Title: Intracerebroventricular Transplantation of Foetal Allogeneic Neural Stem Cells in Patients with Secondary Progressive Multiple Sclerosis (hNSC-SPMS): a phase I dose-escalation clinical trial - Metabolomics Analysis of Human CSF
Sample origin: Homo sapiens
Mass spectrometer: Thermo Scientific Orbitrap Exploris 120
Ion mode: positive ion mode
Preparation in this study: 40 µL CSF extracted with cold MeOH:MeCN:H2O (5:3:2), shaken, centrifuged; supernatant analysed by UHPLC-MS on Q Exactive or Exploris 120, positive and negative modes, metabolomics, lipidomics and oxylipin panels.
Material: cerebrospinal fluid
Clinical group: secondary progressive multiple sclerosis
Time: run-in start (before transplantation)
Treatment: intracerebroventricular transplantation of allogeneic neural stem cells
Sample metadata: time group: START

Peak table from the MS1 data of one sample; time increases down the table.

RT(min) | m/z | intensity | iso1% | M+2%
0.03 | 138.980 | 5.0e4 | - | -
0.03 | 125.964 | 4.3e4 | - | -
0.04 | 112.528 | 4.1e5 | - | -
0.04 | 89.008 | 3.7e5 | - | -
0.04 | 117.530 | 7.3e4 | - | -
0.04 | 508.189 | 6.9e4 | - | -
0.04 | 89.011 | 5.8e4 | - | -
0.04 | 77.500 | 5.7e4 | - | -
0.04 | 125.530 | 4.6e4 | - | -
0.05 | 276.897 | 1.1e5 | - | -
0.05 | 582.207 | 1.0e5 | 40 | -
0.05 | 98.016 | 7.1e4 | - | -
0.05 | 178.975 | 6.8e4 | - | -
0.05 | 449.294 | 6.3e4 | - | -
0.05 | 235.960 | 4.7e4 | - | -
0.05 | 201.973 | 4.4e4 | - | -
0.05 | 111.530 | 3.8e4 | - | -
0.05 | 155.991 | 3.8e4 | - | -
0.05 | 287.889 | 4.2e5 | - | -
0.05 | 172.956 | 3.6e5 | - | -
0.05 | 139.963 | 2.8e5 | - | -
0.05 | 167.999 | 2.3e5 | - | -
0.05 | 105.016 | 1.2e5 | - | -
0.05 | 178.991 | 1.1e5 | - | -
0.05 | 296.038 | 1.0e5 | - | -
0.05 | 77.001 | 6.0e4 | - | -
0.05 | 656.227 | 6.0e4 | 50 | -
0.05 | 98.016 | 5.3e4 | - | -
0.05 | 129.979 | 5.3e4 | - | -
0.05 | 97.969 | 5.1e4 | - | -
0.05 | 179.493 | 4.9e4 | - | -
0.05 | 239.995 | 4.8e4 | - | -
0.05 | 155.967 | 4.3e4 | - | -
0.05 | 78.500 | 4.1e4 | - | -
0.06 | 112.528 | 4.8e5 | - | -
0.06 | 126.972 | 3.7e5 | - | -
0.06 | 102.128 | 3.0e5 | - | -
0.06 | 195.993 | 2.8e5 | - | -
0.06 | 180.990 | 2.5e5 | - | -
0.06 | 154.967 | 2.3e5 | - | -
0.06 | 111.969 | 2.2e5 | - | -
0.06 | 138.480 | 1.7e5 | - | -
0.06 | 108.015 | 1.3e5 | - | -
0.06 | 101.012 | 1.2e5 | - | -
0.06 | 201.991 | 1.2e5 | - | -
0.06 | 110.519 | 1.0e5 | - | -
0.06 | 157.974 | 1.0e5 | - | -
0.06 | 183.986 | 9.7e4 | - | -
0.06 | 456.168 | 8.6e4 | - | -
0.06 | 333.047 | 6.1e4 | - | -
0.06 | 318.887 | 6.0e4 | - | -
0.06 | 285.894 | 5.2e4 | - | -
0.06 | 191.962 | 4.3e4 | - | -
0.06 | 160.970 | 4.3e4 | - | -
0.06 | 68.993 | 6.1e5 | - | -
0.06 | 110.522 | 4.2e5 | - | -
0.06 | 109.023 | 3.1e5 | - | -
0.06 | 448.291 | 2.4e5 | - | -
0.06 | 105.520 | 1.8e5 | - | -
0.06 | 305.899 | 1.2e5 | - | -
0.06 | 259.894 | 1.1e5 | - | -
0.06 | 142.959 | 1.1e5 | - | -
0.06 | 200.000 | 1.1e5 | - | -
0.06 | 328.915 | 1.1e5 | - | -
0.06 | 188.000 | 1.1e5 | - | -
0.06 | 116.524 | 9.8e4 | - | -
0.06 | 86.006 | 7.8e4 | - | -
0.06 | 112.520 | 7.4e4 | - | -
0.06 | 200.996 | 6.6e4 | - | -
0.06 | 476.322 | 6.5e4 | - | -
0.06 | 264.873 | 6.1e4 | - | -
0.06 | 277.860 | 4.7e4 | - | -
0.06 | 226.954 | 4.6e4 | - | -
0.07 | 140.962 | 1.3e5 | - | -
0.07 | 119.029 | 9.3e4 | - | -
0.07 | 84.081 | 7.4e4 | - | -
0.07 | 331.916 | 6.2e4 | - | -
0.07 | 87.506 | 5.3e4 | - | -
0.07 | 295.871 | 4.4e4 | - | -
0.07 | 197.985 | 4.4e4 | - | -
0.07 | 143.959 | 1.5e5 | - | -
0.07 | 247.943 | 5.7e4 | - | -
0.07 | 234.132 | 5.4e4 | - | -
0.07 | 259.029 | 5.1e4 | - | -
0.07 | 290.887 | 4.3e4 | - | -
0.08 | 90.007 | 2.5e5 | - | -
0.08 | 160.964 | 1.5e5 | - | -
0.08 | 110.520 | 1.3e5 | - | -
0.08 | 181.988 | 1.1e5 | - | -
0.08 | 152.995 | 7.9e4 | - | -
0.08 | 107.518 | 5.3e4 | - | -
0.08 | 109.524 | 4.2e4 | - | -
0.08 | 114.967 | 7.4e4 | - | -
0.09 | 249.957 | 5.0e4 | - | -
0.10 | 177.980 | 3.8e4 | - | -
0.11 | 112.021 | 4.5e4 | - | -
0.11 | 98.016 | 3.9e4 | - | -
0.12 | 165.983 | 8.6e4 | - | -
0.17 | 91.006 | 2.9e5 | - | -
0.17 | 88.503 | 4.7e4 | - | -
0.17 | 467.801 | 9.9e4 | - | -
0.17 | 264.381 | 5.3e4 | - | -
0.18 | 270.910 | 3.8e4 | - | -
0.19 | 261.891 | 5.4e4 | - | -
0.19 | 466.818 | 5.1e4 | - | -
0.19 | 265.886 | 4.8e4 | - | -
0.20 | 101.012 | 8.2e4 | - | -
0.21 | 112.520 | 7.4e4 | - | -
0.21 | 119.029 | 4.0e4 | - | -
0.21 | 252.886 | 5.4e4 | - | -
0.21 | 120.027 | 4.1e4 | - | -
0.21 | 275.889 | 1.5e5 | - | -
0.21 | 485.812 | 8.8e4 | 24 | -
0.22 | 255.376 | 1.3e5 | - | -
0.22 | 254.378 | 3.8e4 | - | -
0.22 | 259.402 | 7.2e4 | - | -
0.23 | 187.959 | 4.0e4 | - | -
0.24 | 266.884 | 1.3e5 | - | -
0.26 | 291.378 | 6.0e4 | - | -
0.26 | 292.376 | 1.8e5 | - | -
0.28 | 246.370 | 4.4e4 | - | -
0.28 | 101.012 | 8.5e4 | - | -
0.29 | 110.522 | 1.2e5 | - | -
0.29 | 183.988 | 5.6e4 | - | -
0.29 | 630.192 | 5.1e4 | - | -
0.30 | 99.014 | 4.0e5 | - | -
0.31 | 110.522 | 1.0e5 | - | -
0.31 | 283.370 | 4.5e4 | - | -
0.33 | 99.014 | 3.8e5 | - | -
0.33 | 112.520 | 7.2e4 | - | -
0.35 | 171.959 | 4.1e4 | - | -
0.35 | 303.884 | 2.3e5 | - | -
0.36 | 149.956 | 2.7e5 | - | -
0.38 | 101.012 | 9.0e4 | - | -
0.38 | 217.003 | 4.8e4 | - | -
0.38 | 183.988 | 4.0e4 | - | -
0.41 | 129.066 | 3.8e4 | - | -
0.41 | 99.014 | 3.1e5 | - | -
0.42 | 183.988 | 4.3e4 | - | -
0.42 | 110.522 | 8.8e4 | - | -
0.43 | 99.014 | 3.1e5 | - | -
0.43 | 119.029 | 3.8e4 | - | -
0.46 | 99.014 | 2.8e5 | - | -
0.46 | 236.939 | 7.7e4 | - | -
0.46 | 117.935 | 3.9e4 | - | -
0.46 | 184.961 | 7.4e4 | - | -
0.46 | 148.958 | 4.8e4 | - | -
0.47 | 101.012 | 7.8e4 | - | -
0.48 | 227.983 | 4.6e4 | - | -
0.48 | 156.966 | 2.2e5 | - | -
0.49 | 163.940 | 4.8e4 | - | -
0.52 | 258.887 | 5.4e4 | - | -
0.53 | 273.892 | 4.0e4 | - | -
0.54 | 186.993 | 7.1e4 | - | -
0.55 | 177.967 | 5.0e4 | - | -
0.55 | 174.977 | 4.5e4 | - | -
0.56 | 99.014 | 2.8e5 | - | -
0.56 | 110.522 | 9.1e4 | - | -
0.56 | 187.960 | 5.6e4 | - | -
0.56 | 183.988 | 4.1e4 | - | -
0.57 | 204.967 | 1.2e5 | - | -
0.57 | 169.998 | 4.4e4 | - | -
0.57 | 112.520 | 4.6e4 | - | -
0.59 | 95.546 | 2.9e5 | - | -
0.59 | 98.035 | 2.6e5 | - | -
0.59 | 119.014 | 2.2e5 | - | -
0.59 | 91.545 | 1.8e5 | - | -
0.59 | 140.526 | 1.2e5 | - | -
0.59 | 234.119 | 9.6e4 | - | -
0.59 | 87.534 | 9.3e4 | - | -
0.59 | 103.053 | 5.9e5 | - | -
0.59 | 91.028 | 5.0e5 | - | -
0.59 | 97.552 | 4.6e5 | - | -
0.59 | 110.542 | 3.9e5 | - | -
0.59 | 82.039 | 3.7e5 | - | -
0.59 | 255.939 | 3.7e5 | - | -
0.59 | 84.960 | 3.5e5 | - | -
0.59 | 99.034 | 2.2e5 | - | -
0.59 | 104.542 | 2.1e5 | - | -
0.59 | 92.540 | 2.0e5 | - | -
0.59 | 130.522 | 1.9e5 | - | -
0.59 | 92.522 | 1.9e5 | - | -
0.59 | 127.003 | 1.8e5 | - | -
0.59 | 109.561 | 1.7e5 | - | -
0.59 | 182.963 | 1.7e5 | - | -
0.59 | 245.995 | 1.5e5 | - | -
0.59 | 286.026 | 1.5e5 | - | -
0.59 | 129.018 | 1.5e5 | - | -
0.59 | 263.003 | 1.4e5 | - | -
0.59 | 206.649 | 1.4e5 | - | -
0.59 | 227.945 | 1.4e5 | - | -
0.59 | 90.028 | 1.3e5 | - | -
0.59 | 103.051 | 1.3e5 | - | -
0.59 | 113.040 | 9.6e4 | - | -
0.59 | 280.993 | 9.6e4 | - | -
0.59 | 354.082 | 9.5e4 | - | -
0.59 | 276.948 | 9.5e4 | - | -
0.59 | 402.937 | 9.2e4 | - | -
0.59 | 119.514 | 8.9e4 | - | -
0.59 | 244.052 | 8.8e4 | - | -
